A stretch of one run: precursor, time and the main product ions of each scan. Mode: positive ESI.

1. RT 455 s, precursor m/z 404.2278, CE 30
99.0441  100, 108.1405  100, 133.0606  85, 392.9730  93

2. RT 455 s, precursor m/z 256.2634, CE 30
66.3369  16, 75.3289  17, 151.2719  12, 171.4479  13, 223.3740  15, 256.2628  100

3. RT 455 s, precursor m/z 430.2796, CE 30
53.5634  57, 59.4020  58, 88.1123  100, 169.0315  59, 182.8790  69

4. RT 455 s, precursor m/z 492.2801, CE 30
53.5653  90, 169.4151  100

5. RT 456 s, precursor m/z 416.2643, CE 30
88.1121  100, 333.4076  71

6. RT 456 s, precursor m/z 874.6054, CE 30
142.8996  8, 146.9827  10, 180.0506  8, 184.0731  100, 235.8970  9, 587.7391  8

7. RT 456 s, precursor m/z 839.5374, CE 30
124.9997  3, 146.9821  25, 184.0733  100, 185.0770  6, 524.3152  5, 655.4709  9
656.4681  21, 667.4706  11, 668.4765  3, 780.4727  6

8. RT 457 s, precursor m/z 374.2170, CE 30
76.0327  79, 88.1122  100, 219.7895  80

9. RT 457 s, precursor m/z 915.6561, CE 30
119.0852  61, 169.1013  35, 184.0746  100, 418.1707  35, 870.3831  64

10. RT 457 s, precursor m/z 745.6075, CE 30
184.0737  93, 246.0620  57, 408.2842  62, 414.3004  100, 442.8148  62, 703.5804  61

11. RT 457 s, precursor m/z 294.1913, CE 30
54.4057  76, 60.0121  100, 69.5693  72, 69.5746  81, 218.0591  73

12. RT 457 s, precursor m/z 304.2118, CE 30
54.8530  87, 65.4203  88, 66.4242  94, 70.1770  100, 112.6937  81, 119.0556  79

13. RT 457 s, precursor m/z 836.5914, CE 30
184.0731  100

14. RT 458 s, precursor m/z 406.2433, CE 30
52.2257  92, 61.9521  100, 129.3711  91, 148.1276  94

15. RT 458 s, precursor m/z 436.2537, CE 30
149.0234  100, 170.7891  67, 268.2581  63

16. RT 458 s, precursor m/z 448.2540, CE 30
52.3164  53, 80.6501  67, 83.4928  48, 88.1118  100, 116.9828  49, 324.2034  52

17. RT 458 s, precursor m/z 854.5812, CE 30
184.0731  100, 185.0774  10, 400.6862  4, 469.0374  4, 671.4979  4, 728.5307  4

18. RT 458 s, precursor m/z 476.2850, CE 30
51.2191  99, 64.5740  87, 66.6240  100, 112.5532  86, 128.4212  87

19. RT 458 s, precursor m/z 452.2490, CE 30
52.1751  97, 53.7648  96, 62.3308  90, 70.9736  90, 72.0560  100, 250.1669  96

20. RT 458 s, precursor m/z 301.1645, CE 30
57.5541  100, 95.0520  99

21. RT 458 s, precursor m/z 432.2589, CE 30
88.1121  100, 187.1131  71, 257.2372  64, 312.8025  65

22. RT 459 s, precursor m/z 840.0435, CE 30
124.9998  4, 146.9814  14, 184.0522  4, 184.0731  100, 185.0761  6, 524.3181  4
526.3298  6, 656.4698  11, 667.4712  11, 668.4758  5, 791.4637  4

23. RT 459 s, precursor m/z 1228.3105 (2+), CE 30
184.0729  100, 282.5041  6, 524.3143  24, 667.4723  20, 693.5807  7, 792.4617  8
850.5481  12, 2275.3901  7

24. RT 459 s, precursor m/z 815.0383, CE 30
86.0965  7, 146.9818  4, 184.0731  100, 185.0770  5, 383.9181  3, 524.3213  4
667.4706  4

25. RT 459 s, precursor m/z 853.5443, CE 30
146.9819  7, 184.0731  100, 185.0763  10, 668.4745  3, 669.4777  7, 670.4799  10

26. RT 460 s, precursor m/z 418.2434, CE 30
94.0367  85, 146.9833  89, 195.9919  89, 301.0545  100

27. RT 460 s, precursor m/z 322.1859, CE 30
121.0467  92, 128.9955  83, 153.8758  93, 310.7800  100

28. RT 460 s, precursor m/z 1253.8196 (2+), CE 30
184.0730  100, 185.0768  9, 198.0887  5, 524.3114  12, 526.3268  12, 570.1746  6
667.4685  26, 668.4778  13, 791.4672  19, 792.4632  6, 828.5529  11, 850.5355  18
851.5435  8, 2158.0815  5

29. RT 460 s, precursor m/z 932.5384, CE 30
109.9752  10, 128.8341  12, 146.9824  28, 184.0741  32, 667.4698  100, 684.3400  11
791.4608  26, 850.5336  19

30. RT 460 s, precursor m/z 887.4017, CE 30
184.0732  100, 185.0764  6

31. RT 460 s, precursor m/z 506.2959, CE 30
54.2993  96, 64.8459  100, 72.6135  94

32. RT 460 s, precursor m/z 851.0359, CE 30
146.9817  60, 487.2210  3, 489.2352  3, 645.4891  5, 667.4697  100, 668.4731  48
791.4611  16, 792.4668  9

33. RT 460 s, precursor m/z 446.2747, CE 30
88.1116  100, 228.5389  87, 344.3200  76

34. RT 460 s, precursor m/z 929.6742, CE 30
184.0741  100, 223.2122  33, 261.1548  34, 298.3160  38, 473.9652  32, 665.1473  37

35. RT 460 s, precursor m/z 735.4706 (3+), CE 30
161.0698  14, 166.1600  18, 184.0735  23, 202.1076  32, 367.2606  18, 605.5756  15
608.9020  15, 722.8124  59, 723.1474  100, 723.4825  69, 735.4742  26, 850.5391  19
851.5406  15, 1001.1364  24, 1002.6364  15

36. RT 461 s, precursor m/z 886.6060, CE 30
184.0732  100, 828.5516  4

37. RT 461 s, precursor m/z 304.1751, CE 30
81.0963  85, 127.0755  100, 172.1146  80

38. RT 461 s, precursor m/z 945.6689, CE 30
184.0733  100, 300.0126  6, 301.0144  9, 496.3052  4, 524.3157  5, 526.3292  8
527.3447  5, 537.8417  4, 739.9241  4, 819.0048  4, 828.5478  5

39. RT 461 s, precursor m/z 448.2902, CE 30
81.7526  97, 155.0549  100, 255.3674  94

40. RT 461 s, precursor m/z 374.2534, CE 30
60.0675  71, 72.7882  79, 88.1122  100, 126.6688  85, 219.6241  86, 235.6244  75
239.5006  80, 239.6259  77, 346.1694  84

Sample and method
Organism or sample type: Caenorhabditis elegans
Mass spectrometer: Thermo Orbitrap ID-X Tribrid
Study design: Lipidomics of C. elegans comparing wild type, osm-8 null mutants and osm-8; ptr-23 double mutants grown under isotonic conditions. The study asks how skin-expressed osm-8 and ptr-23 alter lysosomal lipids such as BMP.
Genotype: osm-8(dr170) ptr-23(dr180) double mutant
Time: day 1 adult
Medium: NGM plates with OP50, 51 mM NaCl
Material: whole worms (day 1 adults)
Method: positive mode lipidomics, C18
Title: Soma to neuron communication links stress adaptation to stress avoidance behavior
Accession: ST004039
